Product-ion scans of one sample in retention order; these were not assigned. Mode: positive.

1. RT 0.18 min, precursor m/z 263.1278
Mz = { 147.1166, 175.1113, 189.0902, 189.1267, 203.0696, 203.1059, 203.1413, 217.0835, 217.1215, 217.1580, 231.1001, 245.0790, 245.1158, 245.1519 };
h = { 288, 296, 321, 340, 314, 999, 365, 281, 740, 368, 321, 283, 865, 611 };

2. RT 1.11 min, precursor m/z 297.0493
Mz = { 191.0760, 217.0914, 235.1021, 297.0482 };
h = { 42, 999, 138, 639 };

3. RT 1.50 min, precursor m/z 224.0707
Mz = { 112.0210, 113.0589, 115.0749, 126.0433, 136.0390, 150.0904, 164.0700, 164.0813, 178.0855, 192.0639, 192.1014, 206.0783, 206.1151, 224.0711 };
h = { 18, 17, 16, 8, 8, 6, 12, 7, 14, 16, 7, 19, 19, 999 };

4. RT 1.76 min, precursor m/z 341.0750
Mz = { 261.1176, 262.1194, 341.0743 };
h = { 999, 149, 289 };

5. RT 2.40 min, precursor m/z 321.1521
Mz = { 101.0598, 109.0236, 186.0397, 197.9481, 222.0544, 228.8605, 232.1547, 243.0084, 246.8414, 260.1499, 294.7267, 303.1407 };
h = { 999, 274, 312, 290, 290, 434, 510, 279, 336, 589, 281, 540 };

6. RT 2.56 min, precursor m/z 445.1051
Mz = { 321.1216, 365.1475, 366.1509, 445.1041 };
h = { 34, 633, 93, 999 };

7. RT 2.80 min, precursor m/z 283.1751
Mz = { 265.1533 };
h = { 999 };

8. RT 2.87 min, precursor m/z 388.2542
Mz = { 343.1986 };
h = { 999 };

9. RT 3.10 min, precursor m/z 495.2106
Mz = { 68.9172, 68.9530, 72.1020, 130.0851, 135.8439, 162.7949, 169.0823, 203.9142, 210.9148, 225.2043, 241.1218, 241.9238, 315.8354, 349.1788 };
h = { 342, 370, 399, 428, 448, 421, 440, 352, 407, 476, 372, 428, 431, 999 };

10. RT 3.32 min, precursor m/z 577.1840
Mz = { 277.0950, 303.1108, 321.1208, 453.1985, 497.2251, 498.2281, 577.1813 };
h = { 33, 25, 17, 30, 365, 77, 999 };

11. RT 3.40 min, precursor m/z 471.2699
Mz = { 144.0803, 161.1068 };
h = { 999, 249 };

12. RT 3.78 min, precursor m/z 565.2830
Mz = { 565.2807 };
h = { 999 };

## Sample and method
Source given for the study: environmental samples
MS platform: LTQ Orbitrap Elite
Material: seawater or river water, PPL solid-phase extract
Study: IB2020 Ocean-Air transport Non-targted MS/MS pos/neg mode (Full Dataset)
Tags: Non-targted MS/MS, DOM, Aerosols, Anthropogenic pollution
